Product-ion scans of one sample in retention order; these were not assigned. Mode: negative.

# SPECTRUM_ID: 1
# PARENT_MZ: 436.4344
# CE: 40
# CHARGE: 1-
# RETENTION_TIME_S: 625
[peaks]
• 78.958; 12
• 110.984; 9
• 167.011; 10
• 168.014; 2
• 185.022; 2
• 267.233; 26
• 268.237; 100
• 269.239; 4
$$$$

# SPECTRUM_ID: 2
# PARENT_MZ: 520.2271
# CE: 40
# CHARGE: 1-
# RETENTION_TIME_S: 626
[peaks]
• 61.987; 10
• 78.958; 12
• 112.984; 100
• 117.842; 3
• 152.995; 10
• 167.010; 4
• 180.972; 14
• 227.203; 2
• 248.960; 47
• 267.233; 32
• 268.236; 10
• 281.248; 4
• 316.948; 16
• 340.198; 3
• 358.337; 2
• 435.250; 3
• 520.222; 7
$$$$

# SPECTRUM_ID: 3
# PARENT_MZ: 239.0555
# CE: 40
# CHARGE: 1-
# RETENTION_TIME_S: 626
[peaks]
• 65.921; 9
• 74.990; 9
• 104.953; 17
• 125.065; 9
• 219.264; 23
• 224.028; 100
• 225.025; 10
$$$$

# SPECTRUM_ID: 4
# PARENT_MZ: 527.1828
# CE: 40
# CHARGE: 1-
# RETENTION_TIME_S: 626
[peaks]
• 69.932; 7
• 78.958; 49
• 112.984; 100
• 152.995; 70
• 255.233; 56
• 267.232; 96
• 268.237; 35
• 295.264; 86
• 296.268; 34
• 323.220; 77
• 424.084; 8
$$$$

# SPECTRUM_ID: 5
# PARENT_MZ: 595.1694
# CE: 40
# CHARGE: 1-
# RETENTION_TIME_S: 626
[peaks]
• 78.957; 16
• 81.086; 13
• 112.984; 100
• 248.959; 17
• 255.233; 48
• 323.220; 57
• 355.806; 12
• 404.738; 15
• 407.228; 13
• 572.119; 14
$$$$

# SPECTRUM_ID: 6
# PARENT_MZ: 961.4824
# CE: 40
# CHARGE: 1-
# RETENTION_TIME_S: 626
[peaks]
• 78.958; 13
• 110.984; 7
• 167.010; 13
• 185.021; 3
• 267.208; 2
• 267.233; 100
• 268.236; 3
• 417.762; 2
• 435.252; 47
• 436.256; 2
• 503.241; 15
• 504.244; 2
• 625.250; 2
• 893.499; 11
$$$$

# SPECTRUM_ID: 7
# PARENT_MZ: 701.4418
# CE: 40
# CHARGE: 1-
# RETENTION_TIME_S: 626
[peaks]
• 78.958; 19
• 110.983; 9
• 195.944; 7
• 217.787; 22
• 217.813; 82
• 227.201; 100
• 255.232; 43
• 267.231; 13
• 273.118; 9
• 633.452; 28
$$$$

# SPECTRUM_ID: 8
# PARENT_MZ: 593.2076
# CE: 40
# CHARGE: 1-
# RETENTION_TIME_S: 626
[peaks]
• 78.958; 66
• 110.984; 33
• 112.985; 18
• 152.995; 40
• 167.011; 100
• 220.117; 41
• 234.998; 46
• 267.233; 35
• 279.232; 48
• 279.265; 11
• 280.236; 19
• 281.246; 12
• 335.219; 43
• 457.235; 28
$$$$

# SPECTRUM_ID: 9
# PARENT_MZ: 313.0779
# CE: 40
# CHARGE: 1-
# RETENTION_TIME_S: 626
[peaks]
• 74.990; 26
• 90.889; 5
• 91.021; 100
• 93.000; 8
• 154.194; 5
• 180.987; 8
• 202.208; 6
• 220.109; 9
• 224.861; 10
• 252.990; 12
• 267.233; 7
$$$$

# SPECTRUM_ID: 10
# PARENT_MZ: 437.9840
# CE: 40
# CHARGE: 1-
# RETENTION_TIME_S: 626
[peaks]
• 78.958; 19
• 80.962; 4
• 110.984; 13
• 112.988; 3
• 167.010; 10
• 168.014; 4
• 169.015; 6
• 187.025; 2
• 218.746; 2
• 218.773; 3
• 267.233; 56
• 268.236; 52
• 269.239; 100
• 270.242; 8
$$$$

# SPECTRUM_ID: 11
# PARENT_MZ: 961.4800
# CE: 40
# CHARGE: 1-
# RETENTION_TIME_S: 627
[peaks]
• 78.958; 13
• 110.984; 9
• 167.011; 10
• 218.752; 5
• 267.233; 100
• 268.236; 3
• 435.251; 51
• 503.239; 12
• 517.313; 2
• 893.506; 9
$$$$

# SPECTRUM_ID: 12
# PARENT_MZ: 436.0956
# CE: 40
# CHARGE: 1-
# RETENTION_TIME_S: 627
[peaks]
• 78.958; 12
• 110.984; 10
• 167.010; 14
• 185.021; 3
• 267.233; 100
• 268.236; 50
$$$$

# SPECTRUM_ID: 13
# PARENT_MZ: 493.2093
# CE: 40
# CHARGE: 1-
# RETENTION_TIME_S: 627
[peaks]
• 78.958; 17
• 89.967; 2
• 110.984; 10
• 112.984; 3
• 126.831; 2
• 152.995; 3
• 167.011; 11
• 185.021; 4
• 258.152; 2
• 267.233; 100
• 267.265; 4
• 268.236; 7
• 296.267; 8
• 435.252; 35
• 493.209; 34
$$$$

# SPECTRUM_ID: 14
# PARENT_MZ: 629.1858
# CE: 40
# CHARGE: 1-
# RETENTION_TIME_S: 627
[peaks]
• 78.958; 14
• 79.879; 10
• 102.956; 46
• 112.985; 13
• 145.869; 11
• 167.011; 23
• 267.233; 100
• 318.061; 11
• 354.029; 12
• 364.258; 13
• 435.252; 23
• 461.854; 13
• 493.212; 51
$$$$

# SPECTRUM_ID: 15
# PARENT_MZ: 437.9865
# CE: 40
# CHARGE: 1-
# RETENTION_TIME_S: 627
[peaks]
• 78.958; 17
• 80.962; 3
• 110.984; 10
• 112.988; 3
• 167.010; 11
• 168.014; 4
• 169.015; 5
• 267.233; 52
• 268.236; 49
• 269.239; 100
• 270.243; 7
$$$$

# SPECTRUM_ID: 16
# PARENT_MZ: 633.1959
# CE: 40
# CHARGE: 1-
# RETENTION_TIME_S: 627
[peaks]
• 78.958; 7
• 110.984; 6
• 167.010; 3
• 227.201; 100
• 255.233; 38
• 423.251; 5
$$$$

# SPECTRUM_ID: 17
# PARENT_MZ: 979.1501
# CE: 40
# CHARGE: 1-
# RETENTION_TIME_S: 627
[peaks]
• 78.958; 14
• 112.984; 100
• 152.995; 7
• 167.011; 20
• 180.972; 15
• 182.039; 6
• 203.764; 7
• 248.960; 36
• 267.233; 88
• 316.949; 20
• 435.253; 26
• 446.929; 15
• 503.242; 23
• 514.916; 10
• 593.212; 12
• 639.218; 18
• 654.168; 7
• 661.204; 9
• 964.064; 9
$$$$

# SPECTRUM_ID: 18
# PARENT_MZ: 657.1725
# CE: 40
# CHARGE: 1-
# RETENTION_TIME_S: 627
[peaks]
• 100.933; 4
• 112.984; 100
• 115.919; 11
• 130.943; 8
• 152.995; 2
• 180.972; 12
• 248.960; 47
• 248.990; 2
• 316.947; 35
• 384.936; 8
$$$$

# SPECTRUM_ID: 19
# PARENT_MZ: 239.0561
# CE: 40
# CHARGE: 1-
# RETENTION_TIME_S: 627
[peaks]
• 91.020; 8
• 104.952; 15
• 224.028; 100
• 224.868; 10
$$$$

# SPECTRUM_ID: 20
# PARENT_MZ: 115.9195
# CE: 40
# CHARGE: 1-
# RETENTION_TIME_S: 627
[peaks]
• 99.925; 30
• 100.925; 1
• 115.920; 100
$$$$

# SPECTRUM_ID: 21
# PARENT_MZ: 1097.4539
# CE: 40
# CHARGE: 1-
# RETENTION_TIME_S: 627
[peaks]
• 78.958; 16
• 110.983; 6
• 112.963; 4
• 112.985; 6
• 167.011; 14
• 218.763; 11
• 218.789; 6
• 225.162; 5
• 264.040; 4
• 267.233; 100
• 268.237; 5
• 390.187; 5
• 435.250; 28
• 443.924; 6
• 503.240; 29
• 518.259; 5
• 893.508; 8
• 1008.259; 5
$$$$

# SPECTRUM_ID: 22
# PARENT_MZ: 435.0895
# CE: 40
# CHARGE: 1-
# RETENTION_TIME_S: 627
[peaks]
• 78.958; 11
• 110.984; 8
• 167.011; 9
• 185.021; 2
• 267.233; 100
• 268.235; 2
$$$$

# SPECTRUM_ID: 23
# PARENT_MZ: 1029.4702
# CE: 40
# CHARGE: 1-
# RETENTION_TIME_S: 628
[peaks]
• 78.958; 13
• 110.984; 8
• 112.984; 6
• 167.010; 13
• 185.022; 4
• 267.202; 6
• 267.233; 100
• 268.235; 4
• 435.251; 55
• 436.251; 5
• 503.237; 26
• 694.406; 4
• 893.496; 9
$$$$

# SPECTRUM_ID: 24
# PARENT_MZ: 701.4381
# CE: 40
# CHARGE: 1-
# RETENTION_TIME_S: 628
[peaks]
• 78.958; 10
• 110.984; 9
• 218.239; 40
• 218.265; 27
• 227.201; 100
• 255.232; 37
• 267.234; 10
• 519.210; 6
• 633.452; 25
$$$$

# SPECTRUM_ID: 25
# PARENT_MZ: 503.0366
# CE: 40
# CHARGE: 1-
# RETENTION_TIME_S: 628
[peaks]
• 78.958; 11
• 110.984; 8
• 167.010; 11
• 185.021; 2
• 217.814; 5
• 267.233; 100
• 435.251; 73
$$$$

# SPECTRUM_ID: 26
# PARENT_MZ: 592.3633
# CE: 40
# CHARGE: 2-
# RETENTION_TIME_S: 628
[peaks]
• 93.447; 10
• 110.984; 20
• 112.984; 20
• 138.619; 10
• 140.046; 10
• 152.994; 85
• 167.011; 82
• 221.281; 44
• 225.689; 9
• 234.999; 31
• 267.232; 69
• 279.232; 100
• 280.235; 15
• 289.785; 10
• 297.501; 11
• 303.440; 12
• 335.219; 40
• 457.237; 28
• 473.492; 11
• 694.725; 11
$$$$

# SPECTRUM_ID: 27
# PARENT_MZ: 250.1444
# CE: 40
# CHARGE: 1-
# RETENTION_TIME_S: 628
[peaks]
• 112.984; 100
• 113.988; 88
• 114.990; 8
• 178.076; 6
• 210.999; 6
• 221.276; 9
• 224.846; 6
• 224.869; 9
• 250.144; 57
$$$$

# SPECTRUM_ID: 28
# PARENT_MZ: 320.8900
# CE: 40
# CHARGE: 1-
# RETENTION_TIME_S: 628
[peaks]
• 116.927; 100
• 119.161; 16
• 138.887; 19
$$$$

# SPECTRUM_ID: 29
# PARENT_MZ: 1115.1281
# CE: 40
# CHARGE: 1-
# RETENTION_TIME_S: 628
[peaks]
• 78.958; 24
• 100.933; 12
• 112.984; 81
• 152.995; 15
• 180.973; 15
• 248.960; 19
• 267.232; 100
• 285.820; 13
• 316.949; 27
• 435.252; 16
• 445.134; 12
• 446.926; 12
• 514.917; 17
• 639.216; 18
$$$$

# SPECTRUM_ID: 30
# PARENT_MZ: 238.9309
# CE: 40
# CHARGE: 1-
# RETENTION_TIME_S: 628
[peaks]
• 74.989; 6
• 91.021; 8
• 102.956; 56
• 112.984; 5
• 149.008; 4
• 175.018; 2
• 206.996; 3
• 218.832; 17
• 218.986; 3
• 223.003; 3
• 223.028; 100
• 224.028; 3
$$$$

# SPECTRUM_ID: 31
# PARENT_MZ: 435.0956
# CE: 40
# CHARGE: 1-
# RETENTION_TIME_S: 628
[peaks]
• 78.958; 9
• 110.984; 8
• 167.010; 10
• 185.021; 2
• 267.233; 100
• 268.237; 3
$$$$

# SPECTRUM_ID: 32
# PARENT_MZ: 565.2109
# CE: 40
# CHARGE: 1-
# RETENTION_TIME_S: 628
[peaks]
• 78.958; 100
• 93.939; 22
• 110.984; 34
• 128.996; 24
• 136.931; 28
• 152.994; 23
• 164.927; 29
• 167.011; 56
• 268.975; 56
• 387.166; 40
• 519.206; 98
$$$$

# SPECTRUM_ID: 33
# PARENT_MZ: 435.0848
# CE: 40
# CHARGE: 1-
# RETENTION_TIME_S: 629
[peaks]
• 78.958; 9
• 110.984; 6
• 167.010; 10
• 185.021; 3
• 267.233; 100
• 268.236; 3
$$$$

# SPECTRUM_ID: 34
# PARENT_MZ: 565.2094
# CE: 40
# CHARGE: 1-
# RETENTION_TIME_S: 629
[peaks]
• 78.958; 83
• 79.009; 23
• 110.984; 23
• 136.931; 33
• 164.925; 45
• 167.010; 72
• 194.937; 37
• 250.963; 25
• 268.974; 64
• 387.162; 33
• 519.207; 100
$$$$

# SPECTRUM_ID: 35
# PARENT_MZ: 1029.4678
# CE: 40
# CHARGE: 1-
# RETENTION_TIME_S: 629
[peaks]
• 78.958; 12
• 110.984; 9
• 139.820; 4
• 167.010; 11
• 267.233; 100
• 268.235; 5
• 296.065; 4
• 322.069; 4
• 418.665; 5
• 435.252; 39
• 503.240; 25
• 724.153; 4
• 893.496; 7
• 903.710; 5
• 987.571; 5
$$$$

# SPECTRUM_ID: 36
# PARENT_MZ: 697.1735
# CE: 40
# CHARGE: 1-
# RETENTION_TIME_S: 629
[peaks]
• 97.979; 19
• 102.956; 87
• 267.232; 100
• 313.069; 22
• 478.062; 22
• 493.211; 51
• 607.818; 25
• 615.003; 26
$$$$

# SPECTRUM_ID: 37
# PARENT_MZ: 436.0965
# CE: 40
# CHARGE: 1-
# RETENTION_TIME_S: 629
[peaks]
• 78.958; 15
• 110.984; 10
• 167.011; 13
• 185.021; 3
• 217.854; 2
• 267.233; 100
• 268.236; 50
$$$$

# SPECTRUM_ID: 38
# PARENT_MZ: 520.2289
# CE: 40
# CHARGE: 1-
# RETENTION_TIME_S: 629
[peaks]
• 61.987; 7
• 78.958; 8
• 112.984; 100
• 152.995; 9
• 180.972; 15
• 218.950; 12
• 218.976; 3
• 248.960; 49
• 267.233; 22
• 268.237; 8
• 274.804; 2
• 295.264; 2
• 316.947; 15
• 435.252; 3
• 469.026; 2
• 520.224; 4
$$$$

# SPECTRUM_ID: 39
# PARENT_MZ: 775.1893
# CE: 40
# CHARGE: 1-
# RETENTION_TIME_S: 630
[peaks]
• 55.915; 3
• 78.958; 10
• 84.056; 3
• 110.984; 7
• 112.984; 54
• 135.125; 4
• 167.011; 19
• 180.972; 6
• 235.001; 4
• 248.961; 4
• 267.233; 100
• 378.939; 4
• 435.251; 25
• 503.239; 47
• 571.227; 5
• 593.203; 5
• 622.412; 4
$$$$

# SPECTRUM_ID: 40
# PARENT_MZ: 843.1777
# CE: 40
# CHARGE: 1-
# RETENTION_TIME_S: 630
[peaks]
• 78.958; 9
• 90.976; 6
• 110.984; 7
• 112.984; 87
• 136.912; 5
• 144.007; 5
• 167.010; 19
• 180.973; 13
• 244.759; 6
• 248.960; 19
• 267.233; 100
• 268.236; 5
• 378.939; 8
• 394.137; 5
• 435.253; 27
• 503.241; 43
• 593.208; 13
$$$$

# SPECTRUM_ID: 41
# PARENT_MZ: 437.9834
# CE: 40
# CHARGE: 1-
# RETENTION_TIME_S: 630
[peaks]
• 78.958; 17
• 80.962; 2
• 110.984; 11
• 112.988; 3
• 167.010; 11
• 168.014; 5
• 169.015; 6
• 185.021; 2
• 217.863; 8
• 267.233; 50
• 268.236; 50
• 269.239; 100
• 270.242; 8
$$$$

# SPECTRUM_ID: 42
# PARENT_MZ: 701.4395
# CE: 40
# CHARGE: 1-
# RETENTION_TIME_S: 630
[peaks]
• 55.894; 7
• 78.958; 10
• 110.984; 9
• 114.952; 5
• 174.954; 6
• 224.849; 7
• 227.201; 100
• 228.205; 6
• 255.232; 41
• 486.090; 6
• 523.479; 6
• 633.452; 33
$$$$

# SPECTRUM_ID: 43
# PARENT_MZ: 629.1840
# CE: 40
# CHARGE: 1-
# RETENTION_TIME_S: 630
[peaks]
• 78.958; 17
• 93.917; 11
• 102.955; 24
• 112.985; 11
• 131.081; 10
• 137.107; 11
• 218.214; 27
• 218.239; 100
• 243.121; 13
• 267.233; 72
• 293.337; 11
• 435.257; 13
• 493.209; 24
$$$$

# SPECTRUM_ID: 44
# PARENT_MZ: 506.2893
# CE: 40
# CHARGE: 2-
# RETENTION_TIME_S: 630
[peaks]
• 78.958; 27
• 84.387; 7
• 141.948; 6
• 152.994; 32
• 196.037; 10
• 219.019; 36
• 219.044; 15
• 253.217; 13
• 255.234; 33
• 267.232; 71
• 268.236; 32
• 269.240; 20
• 270.244; 13
• 294.844; 7
• 309.280; 100
• 438.262; 32
• 573.836; 7
$$$$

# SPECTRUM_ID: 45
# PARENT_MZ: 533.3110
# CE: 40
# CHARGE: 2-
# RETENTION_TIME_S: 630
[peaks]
• 78.958; 25
• 80.109; 5
• 80.577; 5
• 90.932; 7
• 115.920; 10
• 130.943; 6
• 146.923; 15
• 152.994; 53
• 192.929; 9
• 243.271; 6
• 267.233; 100
• 268.236; 27
• 268.589; 5
• 295.263; 74
• 303.424; 6
• 303.460; 12
• 328.899; 5
• 395.157; 6
• 465.285; 23
• 771.365; 9
• 799.390; 10
• 833.450; 6
$$$$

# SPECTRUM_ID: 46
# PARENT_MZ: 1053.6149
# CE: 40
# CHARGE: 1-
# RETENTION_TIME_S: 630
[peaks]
• 78.958; 66
• 96.968; 7
• 112.984; 4
• 113.152; 2
• 122.000; 4
• 150.979; 3
• 152.995; 100
• 267.233; 34
• 281.017; 2
• 295.264; 29
• 310.960; 2
• 449.265; 2
• 560.299; 21
• 588.330; 11
• 820.746; 3
• 903.796; 2
• 1053.618; 32
$$$$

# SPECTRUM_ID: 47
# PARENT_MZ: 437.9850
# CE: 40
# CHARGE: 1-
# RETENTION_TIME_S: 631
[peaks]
• 78.958; 20
• 80.962; 4
• 110.984; 11
• 112.988; 3
• 167.011; 10
• 168.013; 4
• 169.015; 5
• 185.021; 3
• 267.233; 54
• 268.236; 51
• 269.239; 100
• 270.242; 8
$$$$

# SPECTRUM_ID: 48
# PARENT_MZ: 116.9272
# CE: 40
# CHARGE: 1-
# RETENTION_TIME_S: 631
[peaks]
• 99.925; 18
• 100.925; 4
• 116.928; 100
$$$$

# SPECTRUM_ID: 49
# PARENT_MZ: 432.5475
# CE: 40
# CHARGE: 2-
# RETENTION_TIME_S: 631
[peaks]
• 61.647; 9
• 81.738; 9
• 85.061; 10
• 153.021; 9
• 167.767; 13
• 174.116; 10
• 218.319; 100
• 316.147; 9
• 353.639; 11
• 443.074; 10
• 510.667; 11
• 803.374; 11
$$$$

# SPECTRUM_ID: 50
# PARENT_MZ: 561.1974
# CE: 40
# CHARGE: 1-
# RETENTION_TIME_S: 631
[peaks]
• 78.958; 12
• 102.956; 12
• 152.995; 14
• 167.010; 8
• 267.232; 100
• 299.881; 10
• 493.212; 39
$$$$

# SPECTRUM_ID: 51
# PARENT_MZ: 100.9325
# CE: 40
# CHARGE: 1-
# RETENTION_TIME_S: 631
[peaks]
• 83.929; 1
• 86.000; 3
• 100.932; 100
$$$$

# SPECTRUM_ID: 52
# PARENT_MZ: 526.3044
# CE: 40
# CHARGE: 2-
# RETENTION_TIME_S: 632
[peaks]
• 78.958; 26
• 85.262; 3
• 104.553; 3
• 119.383; 3
• 124.755; 3
• 131.987; 3
• 152.995; 55
• 182.801; 3
• 218.203; 29
• 267.233; 100
• 268.235; 5
• 295.264; 94
• 296.266; 8
• 303.450; 4
• 495.966; 3
• 502.033; 3
• 526.304; 51
• 603.337; 3
• 631.371; 4
• 751.497; 3
• 757.351; 11
• 785.378; 9
$$$$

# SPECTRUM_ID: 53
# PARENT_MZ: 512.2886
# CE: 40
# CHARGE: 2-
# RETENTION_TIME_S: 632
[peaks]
• 78.958; 9
• 97.327; 2
• 102.956; 6
• 104.474; 2
• 104.953; 7
• 112.985; 2
• 152.995; 30
• 218.306; 13
• 218.333; 10
• 238.931; 2
• 253.216; 3
• 267.233; 100
• 268.237; 7
• 282.249; 3
• 308.917; 3
• 352.117; 2
• 512.292; 22
• 603.340; 5
• 604.345; 3
• 757.350; 8
$$$$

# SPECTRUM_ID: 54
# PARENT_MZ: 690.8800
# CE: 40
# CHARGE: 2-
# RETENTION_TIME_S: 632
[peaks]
• 97.421; 15
• 110.225; 15
• 112.984; 100
• 114.383; 16
• 136.134; 15
• 164.572; 15
• 180.972; 25
• 218.702; 61
• 218.729; 83
• 227.202; 21
• 248.960; 56
• 316.947; 37
• 340.837; 19
• 402.664; 16
• 805.588; 20
• 1108.517; 18
$$$$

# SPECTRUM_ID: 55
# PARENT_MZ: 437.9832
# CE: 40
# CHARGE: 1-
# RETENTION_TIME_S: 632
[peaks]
• 78.958; 20
• 80.962; 3
• 110.984; 11
• 112.988; 4
• 167.011; 9
• 168.013; 4
• 169.015; 5
• 267.233; 50
• 268.236; 49
• 269.239; 100
• 270.242; 8
$$$$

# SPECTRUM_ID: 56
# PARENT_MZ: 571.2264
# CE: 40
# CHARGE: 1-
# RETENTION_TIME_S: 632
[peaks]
• 78.958; 9
• 110.984; 10
• 112.984; 5
• 167.010; 12
• 267.233; 100
• 268.237; 4
• 435.251; 58
• 436.255; 2
• 503.238; 24
$$$$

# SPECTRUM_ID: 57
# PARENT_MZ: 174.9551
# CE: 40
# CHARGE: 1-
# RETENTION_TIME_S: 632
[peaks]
• 116.927; 2
• 118.965; 37
• 146.960; 100
• 160.976; 7
• 174.955; 15
$$$$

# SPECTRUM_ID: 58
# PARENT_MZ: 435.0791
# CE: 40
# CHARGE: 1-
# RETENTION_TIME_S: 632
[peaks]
• 78.958; 10
• 110.984; 7
• 167.010; 9
• 185.021; 2
• 267.233; 100
• 268.236; 3
$$$$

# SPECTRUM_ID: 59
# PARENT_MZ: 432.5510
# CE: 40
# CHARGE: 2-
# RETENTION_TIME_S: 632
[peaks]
• 92.927; 64
• 211.609; 51
• 218.735; 100
• 218.770; 84
• 224.861; 89
• 282.960; 62
• 692.666; 55
• 707.020; 69
• 784.713; 56
$$$$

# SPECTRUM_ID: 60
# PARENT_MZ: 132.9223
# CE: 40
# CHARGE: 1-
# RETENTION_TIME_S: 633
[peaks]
• 100.932; 5
• 115.920; 100
• 116.920; 9
• 117.917; 6
• 132.922; 12
$$$$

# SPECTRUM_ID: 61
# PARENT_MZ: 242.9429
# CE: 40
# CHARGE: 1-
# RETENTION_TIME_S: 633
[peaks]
• 118.965; 19
• 146.960; 82
• 160.976; 4
• 174.955; 100
• 194.986; 2
• 220.209; 5
• 220.236; 3
• 223.001; 3
$$$$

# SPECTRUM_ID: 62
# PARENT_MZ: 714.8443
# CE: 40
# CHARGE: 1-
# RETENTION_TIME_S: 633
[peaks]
• 72.068; 6
• 78.958; 10
• 102.955; 43
• 112.984; 25
• 177.116; 6
• 238.931; 19
• 260.903; 7
• 267.233; 100
• 268.236; 14
• 282.249; 8
• 303.906; 7
• 306.919; 27
• 311.150; 6
• 374.905; 12
• 694.693; 13
$$$$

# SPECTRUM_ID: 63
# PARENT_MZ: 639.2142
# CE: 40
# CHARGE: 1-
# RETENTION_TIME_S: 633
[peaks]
• 78.958; 11
• 110.984; 8
• 112.984; 18
• 167.010; 15
• 219.096; 4
• 219.122; 9
• 267.233; 100
• 268.238; 4
• 335.219; 2
• 435.251; 52
• 503.239; 29
$$$$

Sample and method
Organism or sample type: Edwardsiella tarda
Acquired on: Agilent 6470A
Material: Bacterial cells
Treatment: exogenous L-arginine
Medium: M9 minimal medium
Time: 5 h
Strain: ATCC 15947
Run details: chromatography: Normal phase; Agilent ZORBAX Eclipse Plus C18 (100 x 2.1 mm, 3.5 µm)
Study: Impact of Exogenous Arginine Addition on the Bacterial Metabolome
